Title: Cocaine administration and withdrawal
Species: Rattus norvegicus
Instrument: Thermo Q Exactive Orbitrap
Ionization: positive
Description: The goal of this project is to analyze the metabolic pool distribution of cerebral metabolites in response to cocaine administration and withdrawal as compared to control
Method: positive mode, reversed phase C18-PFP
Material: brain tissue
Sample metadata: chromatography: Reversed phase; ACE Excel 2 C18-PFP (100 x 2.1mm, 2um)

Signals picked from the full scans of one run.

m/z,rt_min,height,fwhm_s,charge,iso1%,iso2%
219.2,1.44,3.3e4,6,-,-,-
247.2,1.44,3.0e4,3,-,-,-
305.1,1.45,4.5e4,2,-,-,-
342.0,1.45,2.7e4,5,-,-,-
406.8,1.45,1.1e5,3,1,18,-
446.2,1.45,5.6e4,2,1,32,-
503.2,1.45,4.2e4,2,-,-,-
341.6,1.45,3.5e4,3,-,-,-
423.2,1.45,2.9e4,2,-,-,-
501.0,1.46,6.0e4,2,1,46,-
700.1,1.46,5.1e4,2,-,-,-
359.2,1.46,2.7e4,4,-,-,-
282.0,1.46,2.6e4,3,-,-,-
191.9,1.47,7.7e4,2,-,-,-
333.8,1.47,6.9e4,2,-,-,-
288.2,1.47,6.7e4,2,-,-,-
276.0,1.47,5.5e4,3,-,-,-
237.1,1.47,3.8e4,2,-,-,-
504.1,1.47,2.9e4,2,1,39,-
577.9,1.47,2.5e4,1,-,-,-
299.7,1.47,6.0e4,1,1,34,16
389.9,1.47,5.3e4,2,-,-,-
224.1,1.47,4.1e4,10,-,-,-
203.1,1.47,4.0e4,2,-,-,-
275.4,1.47,2.8e4,2,-,-,-
201.0,1.48,3.2e4,2,-,-,-
245.1,1.48,2.8e4,3,-,-,-
216.3,1.48,2.8e4,12,-,-,-
443.9,1.48,2.6e4,2,-,-,-
186.1,1.49,6.2e4,2,-,-,-
593.0,1.49,4.6e4,2,-,-,-
391.1,1.49,2.4e4,6,1,43,-
176.2,1.49,4.0e4,2,-,-,-
152.2,1.49,3.6e4,2,-,-,-
215.3,1.49,3.5e4,1,-,-,-
431.1,1.50,7.5e4,1,1,22,6
83.0,1.50,3.0e4,4,-,-,-
329.0,1.50,2.5e4,2,-,-,-
966.6,1.51,1.0e5,2,1,37,-
138.3,1.51,9.7e4,2,-,-,-
